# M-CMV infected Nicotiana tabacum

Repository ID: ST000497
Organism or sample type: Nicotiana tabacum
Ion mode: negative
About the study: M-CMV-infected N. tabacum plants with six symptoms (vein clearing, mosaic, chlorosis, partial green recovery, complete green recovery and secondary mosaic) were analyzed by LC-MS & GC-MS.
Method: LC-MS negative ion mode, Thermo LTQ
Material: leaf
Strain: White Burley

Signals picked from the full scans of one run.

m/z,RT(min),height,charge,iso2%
829.5,0.66,2.6e3,-,-
218.1,0.66,2.6e3,-,-
570.0,0.66,2.5e3,-,-
613.0,0.66,2.4e3,-,-
643.0,0.66,2.4e3,-,-
730.0,0.66,2.4e3,-,-
562.9,0.66,2.4e3,-,-
688.0,0.66,2.3e3,-,-
782.9,0.66,2.3e3,-,-
977.4,0.66,2.3e3,-,-
530.1,0.66,2.2e3,-,-
905.7,0.66,2.1e3,-,-
774.7,0.66,2.1e3,-,-
837.0,0.66,2.1e3,-,-
896.8,0.66,2.1e3,-,-
888.8,0.66,2.1e3,-,-
492.1,0.66,2.0e3,-,-
967.6,0.66,1.9e3,-,-
489.0,0.66,1.9e3,-,-
650.9,0.66,1.9e3,-,-
567.9,0.66,1.8e3,-,-
653.8,0.66,1.7e3,-,-
616.1,0.66,1.7e3,-,-
655.0,0.66,1.7e3,-,-
524.1,0.66,1.7e3,-,-
940.1,0.66,1.6e3,-,-
731.9,0.66,1.6e3,-,-
806.9,0.66,1.5e3,-,-
322.1,0.67,6.7e3,-,-
513.1,0.67,6.1e3,-,-
381.1,0.67,6.0e3,-,-
287.0,0.67,5.7e3,-,-
547.1,0.67,5.6e3,1,-
317.0,0.67,5.4e3,-,-
554.0,0.67,5.1e3,-,-
594.2,0.67,5.0e3,-,-
540.0,0.67,4.8e3,-,-
270.0,0.67,4.2e3,-,-
555.0,0.67,3.5e3,-,-
553.2,0.67,3.5e3,-,-
